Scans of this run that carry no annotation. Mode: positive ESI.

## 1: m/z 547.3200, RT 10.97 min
529.436 Th / 100
530.294 Th / 57
487.305 Th / 37
417.279 Th / 34
528.578 Th / 31
489.380 Th / 21
459.280 Th / 18
512.352 Th / 15
511.448 Th / 14
503.462 Th / 11

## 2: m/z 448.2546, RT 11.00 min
431.205 Th / 100
430.416 Th / 47
318.247 Th / 39
413.159 Th / 25
169.153 Th / 22
141.059 Th / 21
99.138 Th / 17
157.044 Th / 15
187.050 Th / 14
371.155 Th / 14

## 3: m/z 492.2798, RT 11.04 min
474.390 Th / 100
475.263 Th / 76
432.260 Th / 43
362.249 Th / 41
473.516 Th / 34
457.280 Th / 23
483.767 Th / 17
123.148 Th / 16
157.075 Th / 15
115.129 Th / 12

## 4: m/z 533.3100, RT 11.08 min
515.374 Th / 100
524.946 Th / 43
475.196 Th / 29
403.290 Th / 29
516.277 Th / 27
473.162 Th / 27
445.454 Th / 17
497.451 Th / 14
473.979 Th / 12
487.410 Th / 10

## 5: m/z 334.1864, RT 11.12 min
317.139 Th / 100
316.246 Th / 67
101.136 Th / 40
169.136 Th / 35
97.135 Th / 28
215.113 Th / 23
171.056 Th / 22
167.059 Th / 17
113.098 Th / 16
299.175 Th / 16

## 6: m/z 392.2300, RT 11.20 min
375.205 Th / 100
374.388 Th / 90
280.168 Th / 65
149.123 Th / 65
113.113 Th / 43
279.135 Th / 43
157.113 Th / 28
150.072 Th / 28
99.052 Th / 25
357.283 Th / 24

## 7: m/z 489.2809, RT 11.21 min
335.116 Th / 100
317.105 Th / 95
433.250 Th / 93
123.081 Th / 91
123.041 Th / 74
269.136 Th / 72
222.991 Th / 61
195.098 Th / 57
133.086 Th / 55
169.086 Th / 54

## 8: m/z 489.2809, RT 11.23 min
471.407 Th / 100
480.902 Th / 35
472.290 Th / 33
429.153 Th / 21
470.703 Th / 18
401.233 Th / 16
377.174 Th / 15
433.385 Th / 14
443.345 Th / 14
454.340 Th / 14

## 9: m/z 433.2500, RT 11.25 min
415.252 Th / 100
416.232 Th / 65
373.176 Th / 17
313.256 Th / 15
345.091 Th / 13
375.154 Th / 13
389.353 Th / 12
397.287 Th / 12
387.300 Th / 7
392.447 Th / 7

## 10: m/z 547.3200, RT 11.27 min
529.390 Th / 100
530.298 Th / 32
487.122 Th / 28
489.320 Th / 21
528.429 Th / 21
417.207 Th / 19
512.197 Th / 16
459.320 Th / 13
503.451 Th / 9
501.351 Th / 9

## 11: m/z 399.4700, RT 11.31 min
199.073 Th / 100
299.163 Th / 28
143.011 Th / 14
267.121 Th / 12
123.042 Th / 8
101.096 Th / 7
98.984 Th / 5
353.319 Th / 5
381.316 Th / 5
137.058 Th / 5

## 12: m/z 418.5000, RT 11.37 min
401.263 Th / 100
376.439 Th / 28
400.293 Th / 28
383.313 Th / 19
377.453 Th / 18
341.161 Th / 11
355.232 Th / 8
99.092 Th / 8
157.097 Th / 6
382.665 Th / 6

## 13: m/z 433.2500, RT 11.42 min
415.299 Th / 100
416.338 Th / 79
373.254 Th / 25
375.337 Th / 13
320.924 Th / 12
397.318 Th / 10
333.243 Th / 9
389.245 Th / 9
275.207 Th / 9
123.100 Th / 8

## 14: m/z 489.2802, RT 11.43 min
471.290 Th / 100
480.794 Th / 51
472.348 Th / 43
377.213 Th / 33
317.215 Th / 25
429.188 Th / 23
359.325 Th / 14
431.347 Th / 12
453.362 Th / 10
415.370 Th / 9

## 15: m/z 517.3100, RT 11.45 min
499.234 Th / 100
500.257 Th / 53
457.211 Th / 36
482.296 Th / 23
459.314 Th / 22
429.209 Th / 21
481.228 Th / 18
387.302 Th / 16
327.204 Th / 15
508.568 Th / 14

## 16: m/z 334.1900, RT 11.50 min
317.261 Th / 100
316.306 Th / 44
101.087 Th / 26
171.189 Th / 20
113.110 Th / 18
169.135 Th / 18
299.151 Th / 16
99.125 Th / 15
167.148 Th / 13
155.170 Th / 12

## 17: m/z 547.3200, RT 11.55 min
529.478 Th / 100
530.392 Th / 52
487.335 Th / 30
417.249 Th / 29
528.660 Th / 29
489.443 Th / 24
459.306 Th / 17
503.380 Th / 10
512.453 Th / 10
538.590 Th / 10

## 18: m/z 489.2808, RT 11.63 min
471.332 Th / 100
377.037 Th / 57
472.305 Th / 50
317.140 Th / 41
480.785 Th / 38
429.256 Th / 24
401.250 Th / 16
445.325 Th / 15
359.216 Th / 13
470.423 Th / 11

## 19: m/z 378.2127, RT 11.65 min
360.243 Th / 100
361.211 Th / 69
115.115 Th / 38
157.125 Th / 34
248.190 Th / 31
97.064 Th / 30
318.259 Th / 27
113.122 Th / 26
343.276 Th / 24
111.132 Th / 18

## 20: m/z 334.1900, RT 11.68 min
317.199 Th / 100
316.255 Th / 62
169.124 Th / 30
115.048 Th / 24
299.220 Th / 24
157.149 Th / 21
97.080 Th / 20
171.046 Th / 18
101.041 Th / 17
113.108 Th / 17

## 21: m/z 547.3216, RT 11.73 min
529.477 Th / 100
530.342 Th / 57
528.678 Th / 28
487.275 Th / 27
417.333 Th / 25
511.179 Th / 23
489.205 Th / 22
503.433 Th / 13
512.295 Th / 11
534.489 Th / 10

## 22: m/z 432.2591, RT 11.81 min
415.351 Th / 100
416.251 Th / 97
397.261 Th / 29
320.978 Th / 21
373.162 Th / 20
375.250 Th / 14
387.356 Th / 14
389.298 Th / 11
414.505 Th / 10
123.126 Th / 10

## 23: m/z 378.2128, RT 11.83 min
360.191 Th / 100
361.242 Th / 97
248.174 Th / 63
99.054 Th / 59
115.058 Th / 52
157.057 Th / 47
113.129 Th / 41
97.099 Th / 41
343.353 Th / 37
123.163 Th / 33

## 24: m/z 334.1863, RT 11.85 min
317.183 Th / 100
316.187 Th / 54
115.049 Th / 28
97.085 Th / 25
169.156 Th / 24
109.061 Th / 19
123.149 Th / 13
167.187 Th / 13
149.076 Th / 13
171.111 Th / 12

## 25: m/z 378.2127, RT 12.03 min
360.298 Th / 100
361.188 Th / 59
99.132 Th / 59
115.094 Th / 55
123.141 Th / 34
97.130 Th / 31
157.138 Th / 28
113.134 Th / 25
343.250 Th / 22
248.234 Th / 22

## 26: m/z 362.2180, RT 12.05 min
345.171 Th / 100
344.287 Th / 39
157.112 Th / 18
99.120 Th / 18
113.093 Th / 17
97.129 Th / 12
327.217 Th / 10
111.067 Th / 9
141.182 Th / 6
115.061 Th / 6

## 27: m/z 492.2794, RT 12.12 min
474.420 Th / 100
475.188 Th / 66
362.049 Th / 44
432.233 Th / 28
457.280 Th / 24
483.667 Th / 23
157.052 Th / 22
447.360 Th / 14
141.086 Th / 13
123.073 Th / 13

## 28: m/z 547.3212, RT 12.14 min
529.415 Th / 100
530.293 Th / 79
487.335 Th / 45
417.284 Th / 34
528.721 Th / 30
489.306 Th / 26
459.313 Th / 15
511.319 Th / 15
512.238 Th / 13
503.157 Th / 12

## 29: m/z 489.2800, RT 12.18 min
471.236 Th / 100
377.063 Th / 58
480.768 Th / 50
472.206 Th / 48
317.134 Th / 37
429.257 Th / 22
431.288 Th / 19
359.203 Th / 16
453.392 Th / 14
454.289 Th / 13

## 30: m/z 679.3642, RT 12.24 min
661.533 Th / 100
662.579 Th / 68
549.352 Th / 39
621.446 Th / 35
521.379 Th / 24
309.384 Th / 23
233.184 Th / 22
619.493 Th / 20
475.298 Th / 19
493.347 Th / 18

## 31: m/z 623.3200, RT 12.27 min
623.317 Th / 100
434.158 Th / 52
433.155 Th / 32
435.161 Th / 13
147.117 Th / 6
244.998 Th / 6
378.096 Th / 5
377.092 Th / 5
148.120 Th / 3
321.029 Th / 3

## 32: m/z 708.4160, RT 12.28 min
621.342 Th / 100
691.509 Th / 31
690.471 Th / 24
507.956 Th / 19
673.537 Th / 15
578.292 Th / 15
604.529 Th / 14
376.338 Th / 14
207.108 Th / 13
620.499 Th / 13

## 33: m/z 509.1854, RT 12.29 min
453.155 Th / 100
223.054 Th / 11
279.112 Th / 8
397.068 Th / 4
241.075 Th / 1
297.211 Th / 1
452.261 Th / 1

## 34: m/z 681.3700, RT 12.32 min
622.289 Th / 100
681.364 Th / 52
621.295 Th / 43
663.537 Th / 17
551.141 Th / 15
662.870 Th / 11
639.358 Th / 8
625.291 Th / 6
672.934 Th / 6
577.188 Th / 6

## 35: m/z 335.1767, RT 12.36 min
279.137 Th / 100
243.166 Th / 44
271.195 Th / 28
223.039 Th / 23
317.277 Th / 21
277.089 Th / 12
213.168 Th / 10
281.209 Th / 9
215.251 Th / 7
275.226 Th / 6

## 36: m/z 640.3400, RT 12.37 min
623.528 Th / 100
622.710 Th / 26
584.306 Th / 14
434.266 Th / 11
433.250 Th / 9
583.542 Th / 8
510.298 Th / 7
582.429 Th / 7
580.593 Th / 6
283.305 Th / 5

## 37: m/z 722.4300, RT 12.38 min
705.556 Th / 100
704.734 Th / 35
662.538 Th / 20
592.361 Th / 18
661.523 Th / 16
664.482 Th / 10
687.530 Th / 10
663.603 Th / 9
713.894 Th / 8
478.207 Th / 8

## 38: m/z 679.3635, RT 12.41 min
661.499 Th / 100
520.299 Th / 58
435.129 Th / 55
645.358 Th / 54
447.271 Th / 47
592.574 Th / 41
549.449 Th / 40
451.437 Th / 39
619.112 Th / 39
363.292 Th / 36

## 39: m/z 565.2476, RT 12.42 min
509.154 Th / 100
335.164 Th / 18
271.192 Th / 9
453.142 Th / 6
279.038 Th / 5
241.265 Th / 5
215.182 Th / 4
509.803 Th / 2
547.366 Th / 2
548.340 Th / 1

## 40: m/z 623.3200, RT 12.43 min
623.317 Th / 100
434.158 Th / 41
433.155 Th / 26
435.160 Th / 12
377.092 Th / 5
147.117 Th / 5
378.096 Th / 5
244.997 Th / 4
148.121 Th / 3
566.254 Th / 2

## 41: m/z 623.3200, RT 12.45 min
567.270 Th / 100
566.347 Th / 40
511.177 Th / 25
510.203 Th / 16
272.190 Th / 9
336.177 Th / 8
335.159 Th / 7
337.240 Th / 7
271.227 Th / 6
241.220 Th / 5

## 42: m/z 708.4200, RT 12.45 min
691.488 Th / 100
690.554 Th / 97
621.332 Th / 96
673.414 Th / 75
650.489 Th / 49
648.187 Th / 42
689.764 Th / 38
520.409 Th / 35
465.237 Th / 34
663.415 Th / 33

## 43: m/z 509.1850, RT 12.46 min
453.121 Th / 100
223.005 Th / 11
279.114 Th / 8
491.335 Th / 5
397.036 Th / 5
454.120 Th / 3
297.145 Th / 2
449.290 Th / 2
241.122 Th / 1
490.400 Th / 1

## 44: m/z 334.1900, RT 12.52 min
317.214 Th / 100
316.251 Th / 71
169.090 Th / 35
171.140 Th / 33
115.041 Th / 32
101.122 Th / 26
157.134 Th / 25
271.132 Th / 16
99.133 Th / 15
109.120 Th / 15

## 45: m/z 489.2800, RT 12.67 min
471.300 Th / 100
480.824 Th / 58
472.238 Th / 37
377.074 Th / 24
429.192 Th / 23
431.336 Th / 17
359.157 Th / 13
317.162 Th / 12
401.156 Th / 11
433.338 Th / 11

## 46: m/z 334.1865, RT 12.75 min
317.197 Th / 100
316.268 Th / 72
171.048 Th / 41
115.036 Th / 32
101.094 Th / 26
203.934 Th / 25
274.249 Th / 24
169.130 Th / 24
215.151 Th / 18
149.107 Th / 18

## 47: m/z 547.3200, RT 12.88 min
529.440 Th / 100
530.329 Th / 65
487.260 Th / 27
489.217 Th / 26
417.160 Th / 26
528.516 Th / 21
511.410 Th / 17
512.383 Th / 16
503.160 Th / 14
459.319 Th / 13

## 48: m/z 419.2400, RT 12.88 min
360.839 Th / 100
149.023 Th / 13
363.102 Th / 9
123.080 Th / 8
401.305 Th / 6
401.342 Th / 5
359.155 Th / 5
99.043 Th / 5
307.110 Th / 4
229.004 Th / 4

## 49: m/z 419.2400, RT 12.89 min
401.232 Th / 100
127.082 Th / 47
275.135 Th / 46
293.216 Th / 40
363.106 Th / 35
402.178 Th / 34
359.228 Th / 21
361.093 Th / 14
85.121 Th / 13
331.295 Th / 12

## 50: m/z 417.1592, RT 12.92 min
417.157 Th / 100
361.069 Th / 37
335.156 Th / 14
279.060 Th / 7
305.041 Th / 6
399.245 Th / 6
215.062 Th / 4
400.245 Th / 3
228.964 Th / 2
271.161 Th / 2

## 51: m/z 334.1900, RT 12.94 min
317.134 Th / 100
316.184 Th / 59
299.241 Th / 22
101.007 Th / 20
157.122 Th / 18
171.063 Th / 17
169.070 Th / 17
115.117 Th / 16
99.091 Th / 15
109.089 Th / 15

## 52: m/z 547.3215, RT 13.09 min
529.424 Th / 100
530.344 Th / 73
487.411 Th / 26
528.589 Th / 24
489.299 Th / 22
417.262 Th / 19
512.312 Th / 15
459.277 Th / 15
503.398 Th / 14
511.453 Th / 13

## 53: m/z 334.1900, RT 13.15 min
317.183 Th / 100
316.205 Th / 76
171.149 Th / 33
113.116 Th / 28
157.174 Th / 26
274.235 Th / 20
167.142 Th / 19
123.110 Th / 19
203.951 Th / 18
299.237 Th / 16

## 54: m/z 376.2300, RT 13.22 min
359.140 Th / 100
157.053 Th / 46
99.036 Th / 34
341.159 Th / 33
358.275 Th / 29
113.059 Th / 12
97.099 Th / 11
115.071 Th / 10
316.194 Th / 9
169.178 Th / 8

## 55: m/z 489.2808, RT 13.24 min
471.370 Th / 100
480.836 Th / 61
472.349 Th / 56
377.022 Th / 37
401.250 Th / 19
359.240 Th / 18
470.680 Th / 16
429.216 Th / 16
317.175 Th / 13
453.425 Th / 13

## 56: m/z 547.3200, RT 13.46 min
529.417 Th / 100
530.269 Th / 80
487.283 Th / 26
417.325 Th / 24
489.397 Th / 21
538.554 Th / 18
512.359 Th / 18
528.574 Th / 18
459.408 Th / 17
471.383 Th / 14

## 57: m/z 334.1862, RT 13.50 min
317.258 Th / 100
316.209 Th / 80
169.152 Th / 35
171.138 Th / 32
101.123 Th / 32
115.093 Th / 32
97.059 Th / 25
98.992 Th / 21
149.134 Th / 20
113.130 Th / 19

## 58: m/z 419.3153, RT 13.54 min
275.135 Th / 100
419.311 Th / 83
127.134 Th / 78
401.263 Th / 33
293.158 Th / 29
402.255 Th / 11
149.025 Th / 11
141.177 Th / 9
359.254 Th / 9
289.268 Th / 9

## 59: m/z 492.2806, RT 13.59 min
474.427 Th / 100
475.295 Th / 70
270.294 Th / 53
432.253 Th / 37
362.090 Th / 33
473.456 Th / 30
457.274 Th / 29
123.135 Th / 22
157.148 Th / 18
483.405 Th / 17

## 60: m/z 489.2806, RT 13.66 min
471.246 Th / 100
480.718 Th / 61
472.340 Th / 38
429.224 Th / 26
377.109 Th / 25
317.010 Th / 20
453.318 Th / 17
401.257 Th / 16
431.185 Th / 16
433.255 Th / 11

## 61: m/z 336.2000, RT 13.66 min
318.213 Th / 100
113.059 Th / 71
97.065 Th / 55
164.108 Th / 53
123.080 Th / 45
98.133 Th / 37
161.859 Th / 37
234.079 Th / 37
213.172 Th / 36
249.183 Th / 35

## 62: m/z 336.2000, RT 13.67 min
318.206 Th / 100
319.262 Th / 51
278.248 Th / 18
222.125 Th / 18
248.188 Th / 12
276.230 Th / 12
123.114 Th / 11
206.156 Th / 10
115.089 Th / 9
99.137 Th / 9

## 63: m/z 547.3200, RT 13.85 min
529.444 Th / 100
530.338 Th / 52
417.183 Th / 39
487.323 Th / 25
489.386 Th / 21
528.683 Th / 18
538.700 Th / 15
459.326 Th / 15
501.429 Th / 15
511.405 Th / 13

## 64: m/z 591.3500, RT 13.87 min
573.501 Th / 100
574.441 Th / 77
531.306 Th / 51
461.264 Th / 42
533.489 Th / 30
503.198 Th / 25
582.828 Th / 18
556.383 Th / 17
515.260 Th / 16
555.366 Th / 14

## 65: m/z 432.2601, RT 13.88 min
415.275 Th / 100
416.272 Th / 71
275.069 Th / 25
127.099 Th / 25
289.139 Th / 22
141.137 Th / 20
373.131 Th / 15
397.352 Th / 14
293.232 Th / 13
307.276 Th / 13

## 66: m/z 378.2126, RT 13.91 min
361.185 Th / 100
360.348 Th / 86
99.101 Th / 65
101.000 Th / 43
115.106 Th / 42
248.141 Th / 40
157.100 Th / 40
113.037 Th / 37
318.171 Th / 34
97.084 Th / 33

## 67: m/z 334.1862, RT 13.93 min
317.126 Th / 100
316.255 Th / 97
101.099 Th / 46
97.071 Th / 44
171.158 Th / 40
115.090 Th / 31
169.101 Th / 30
109.146 Th / 28
149.120 Th / 23
299.320 Th / 21

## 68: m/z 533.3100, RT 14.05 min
515.407 Th / 100
524.838 Th / 67
516.327 Th / 42
473.327 Th / 34
403.224 Th / 30
475.301 Th / 28
498.422 Th / 15
459.473 Th / 13
525.527 Th / 13
445.386 Th / 12

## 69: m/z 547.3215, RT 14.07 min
529.473 Th / 100
530.353 Th / 64
417.312 Th / 30
487.316 Th / 28
489.284 Th / 25
528.593 Th / 19
459.363 Th / 15
512.353 Th / 15
511.312 Th / 14
501.458 Th / 10

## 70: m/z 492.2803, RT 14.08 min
474.446 Th / 100
475.276 Th / 65
362.203 Th / 35
432.197 Th / 31
457.322 Th / 30
473.413 Th / 23
123.163 Th / 16
157.156 Th / 14
447.283 Th / 14
483.217 Th / 13

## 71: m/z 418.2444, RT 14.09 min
275.085 Th / 100
401.271 Th / 56
127.063 Th / 50
293.122 Th / 25
402.229 Th / 18
149.047 Th / 16
85.072 Th / 15
363.237 Th / 12
261.184 Th / 12
289.188 Th / 10

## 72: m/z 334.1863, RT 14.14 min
317.115 Th / 100
316.216 Th / 98
171.151 Th / 37
101.065 Th / 34
167.134 Th / 30
215.201 Th / 22
113.146 Th / 21
274.189 Th / 19
123.157 Th / 18
109.088 Th / 17

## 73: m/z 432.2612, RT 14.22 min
149.024 Th / 100
98.984 Th / 18
113.060 Th / 8
97.065 Th / 5
123.117 Th / 5
313.300 Th / 5
95.087 Th / 4
109.101 Th / 4
107.037 Th / 4
429.379 Th / 4

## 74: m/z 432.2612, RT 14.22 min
275.178 Th / 100
289.111 Th / 90
127.127 Th / 83
415.248 Th / 72
416.297 Th / 59
293.243 Th / 49
85.108 Th / 49
307.190 Th / 41
320.999 Th / 13
149.054 Th / 11

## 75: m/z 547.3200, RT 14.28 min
529.468 Th / 100
530.352 Th / 79
487.251 Th / 27
417.276 Th / 26
528.714 Th / 20
489.262 Th / 20
503.118 Th / 18
459.300 Th / 18
512.342 Th / 12
305.172 Th / 10

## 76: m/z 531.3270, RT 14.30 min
513.384 Th / 100
514.350 Th / 57
401.262 Th / 32
443.397 Th / 28
473.318 Th / 26
471.331 Th / 24
496.325 Th / 23
345.207 Th / 17
487.407 Th / 17
285.264 Th / 13

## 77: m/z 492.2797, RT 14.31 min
474.376 Th / 100
475.245 Th / 90
432.220 Th / 43
473.508 Th / 43
362.285 Th / 43
457.270 Th / 28
156.999 Th / 24
447.339 Th / 20
113.105 Th / 20
123.094 Th / 19

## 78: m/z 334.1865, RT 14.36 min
317.211 Th / 100
316.209 Th / 73
101.122 Th / 35
169.173 Th / 32
171.153 Th / 30
115.082 Th / 24
157.125 Th / 24
123.118 Th / 19
113.149 Th / 17
299.286 Th / 17

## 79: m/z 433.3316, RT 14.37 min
433.328 Th / 100
275.085 Th / 97
141.127 Th / 95
289.089 Th / 90
127.071 Th / 90
85.118 Th / 49
415.334 Th / 48
416.267 Th / 46
293.156 Th / 38
307.288 Th / 32

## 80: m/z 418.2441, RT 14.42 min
275.114 Th / 100
401.357 Th / 83
127.079 Th / 75
293.150 Th / 35
402.247 Th / 34
149.001 Th / 27
359.177 Th / 19
363.272 Th / 17
331.220 Th / 15
383.241 Th / 12

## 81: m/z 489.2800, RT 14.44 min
480.830 Th / 100
471.398 Th / 95
472.314 Th / 61
377.173 Th / 49
328.276 Th / 48
429.312 Th / 32
327.295 Th / 27
317.207 Th / 26
453.461 Th / 24
431.223 Th / 22

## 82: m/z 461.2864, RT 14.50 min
443.285 Th / 100
444.179 Th / 54
401.115 Th / 27
403.206 Th / 19
442.347 Th / 13
303.171 Th / 12
373.249 Th / 11
255.170 Th / 11
425.368 Th / 11
417.340 Th / 10

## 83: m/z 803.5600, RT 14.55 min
219.175 Th / 100
220.178 Th / 77
221.181 Th / 17
184.073 Th / 13
203.144 Th / 2
544.076 Th / 1
482.773 Th / 1
129.954 Th / 1
343.052 Th / 1
228.069 Th / 1

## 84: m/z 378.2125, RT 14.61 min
361.231 Th / 100
360.219 Th / 97
99.045 Th / 69
115.146 Th / 61
157.106 Th / 55
141.140 Th / 46
248.192 Th / 35
113.092 Th / 35
343.117 Th / 29
123.133 Th / 29

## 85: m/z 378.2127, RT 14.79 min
360.204 Th / 100
361.279 Th / 74
157.068 Th / 50
113.089 Th / 43
99.042 Th / 41
101.101 Th / 41
97.128 Th / 33
111.150 Th / 32
141.089 Th / 28
248.222 Th / 23

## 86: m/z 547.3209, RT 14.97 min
529.477 Th / 100
530.379 Th / 50
487.362 Th / 20
489.412 Th / 19
417.328 Th / 18
528.434 Th / 16
512.305 Th / 14
459.434 Th / 12
503.311 Th / 11
511.469 Th / 9

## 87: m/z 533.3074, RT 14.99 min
524.960 Th / 100
515.468 Th / 90
516.342 Th / 63
473.296 Th / 57
475.268 Th / 40
403.287 Th / 29
514.705 Th / 23
498.427 Th / 19
459.361 Th / 17
445.439 Th / 16

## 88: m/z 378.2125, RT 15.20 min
360.249 Th / 100
361.246 Th / 83
99.042 Th / 71
113.082 Th / 53
157.171 Th / 41
141.164 Th / 40
115.122 Th / 39
248.235 Th / 39
111.134 Th / 29
343.327 Th / 29

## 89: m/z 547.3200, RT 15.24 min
529.468 Th / 100
530.331 Th / 74
417.220 Th / 27
528.666 Th / 26
487.113 Th / 23
459.331 Th / 22
489.345 Th / 21
512.289 Th / 17
501.461 Th / 14
485.348 Th / 14

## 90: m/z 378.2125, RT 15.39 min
360.271 Th / 100
361.213 Th / 71
98.992 Th / 67
157.104 Th / 46
115.140 Th / 45
113.094 Th / 41
123.059 Th / 38
141.091 Th / 32
248.199 Th / 29
101.141 Th / 29

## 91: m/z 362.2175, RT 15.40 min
345.150 Th / 100
344.241 Th / 28
99.033 Th / 19
97.076 Th / 15
157.117 Th / 15
113.030 Th / 14
101.088 Th / 13
327.152 Th / 11
302.102 Th / 10
115.081 Th / 7

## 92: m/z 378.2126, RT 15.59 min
360.325 Th / 100
361.182 Th / 83
97.134 Th / 39
113.108 Th / 36
99.077 Th / 35
114.999 Th / 34
157.173 Th / 30
123.127 Th / 29
248.166 Th / 28
101.033 Th / 23

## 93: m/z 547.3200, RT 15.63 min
529.435 Th / 100
530.373 Th / 52
489.263 Th / 25
417.277 Th / 21
528.498 Th / 18
487.379 Th / 17
459.405 Th / 13
512.293 Th / 12
511.294 Th / 11
346.237 Th / 8

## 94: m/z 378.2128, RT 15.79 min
360.346 Th / 100
361.303 Th / 63
99.039 Th / 46
248.204 Th / 44
157.163 Th / 41
115.083 Th / 36
123.135 Th / 34
111.146 Th / 17
155.191 Th / 15
141.097 Th / 14

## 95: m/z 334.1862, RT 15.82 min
317.252 Th / 100
316.332 Th / 76
171.134 Th / 40
167.134 Th / 26
157.126 Th / 24
115.141 Th / 22
149.082 Th / 19
169.181 Th / 19
109.014 Th / 18
215.141 Th / 16

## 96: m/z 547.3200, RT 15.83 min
529.472 Th / 100
530.327 Th / 66
528.769 Th / 48
417.232 Th / 27
487.294 Th / 23
489.279 Th / 20
512.258 Th / 18
503.274 Th / 15
459.242 Th / 14
538.820 Th / 12

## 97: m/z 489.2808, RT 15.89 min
471.354 Th / 100
480.820 Th / 90
472.223 Th / 53
377.206 Th / 28
429.336 Th / 23
317.109 Th / 23
431.336 Th / 19
359.213 Th / 14
443.427 Th / 13
470.525 Th / 12

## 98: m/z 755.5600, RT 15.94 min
184.074 Th / 100
570.547 Th / 48
185.077 Th / 12
638.452 Th / 2
755.549 Th / 2
272.296 Th / 2
125.000 Th / 2
225.222 Th / 1
697.528 Th / 1
359.329 Th / 1

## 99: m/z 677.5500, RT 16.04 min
184.088 Th / 100
185.067 Th / 31
186.075 Th / 14
659.641 Th / 13
658.679 Th / 3
677.557 Th / 1

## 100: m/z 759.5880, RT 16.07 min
741.496 Th / 100
629.406 Th / 67
700.624 Th / 64
742.449 Th / 62
701.522 Th / 47
699.722 Th / 44
504.221 Th / 34
281.174 Th / 34
503.222 Th / 33
184.146 Th / 31

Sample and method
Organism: Homo sapiens
MS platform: LTQ Velos ETD
Run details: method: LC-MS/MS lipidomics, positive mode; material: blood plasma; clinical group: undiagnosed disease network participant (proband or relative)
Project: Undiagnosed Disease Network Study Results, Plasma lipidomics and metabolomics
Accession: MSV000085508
